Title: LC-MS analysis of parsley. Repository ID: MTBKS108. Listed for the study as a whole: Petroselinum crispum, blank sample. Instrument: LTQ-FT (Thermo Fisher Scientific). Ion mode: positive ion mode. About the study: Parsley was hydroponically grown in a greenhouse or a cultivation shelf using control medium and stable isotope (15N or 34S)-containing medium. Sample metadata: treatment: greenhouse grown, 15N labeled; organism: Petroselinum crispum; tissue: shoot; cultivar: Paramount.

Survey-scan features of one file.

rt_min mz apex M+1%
39.82 501.1736 3.7e4 26
39.82 496.2392 3.6e4 27
39.85 451.2151 4.1e4 -
39.91 474.2909 1.1e5 22
39.91 679.2236 1.0e5 35
39.91 714.2609 4.4e4 28
39.91 581.6391 3.3e4 -
39.91 536.1800 3.1e4 22
39.91 650.0669 2.8e4 -
39.91 297.1908 2.5e4 -
39.91 480.4874 2.4e4 -
39.94 314.2174 6.1e4 18
39.94 636.3805 5.5e4 24
39.94 429.2694 5.4e4 23
39.94 591.3227 3.3e4 28
39.97 352.1602 5.2e4 -
39.97 629.2786 3.4e4 36
39.97 481.2476 3.2e4 -
40.01 770.4387 2.2e4 38
40.04 522.2184 8.8e4 22
40.04 441.2331 3.7e4 22
40.08 463.1873 3.2e4 -
40.08 681.1665 2.6e4 -
40.08 502.1559 2.4e4 -
40.11 406.2436 8.3e4 22
40.11 485.1292 4.2e4 20
40.11 565.1191 4.0e4 30
40.11 449.2801 2.9e4 21
40.11 581.6320 2.4e4 -
40.11 727.1478 2.3e4 -
40.11 341.0997 2.3e4 16
40.11 650.0574 2.3e4 -
40.11 431.1549 2.1e4 21
40.14 682.3859 5.1e4 31
40.14 517.2282 3.2e4 28
40.14 528.2652 2.5e4 -
40.18 526.2282 4.8e4 27
40.18 631.2602 2.9e4 32
40.18 580.2998 2.7e4 26
40.21 465.2332 8.9e4 27
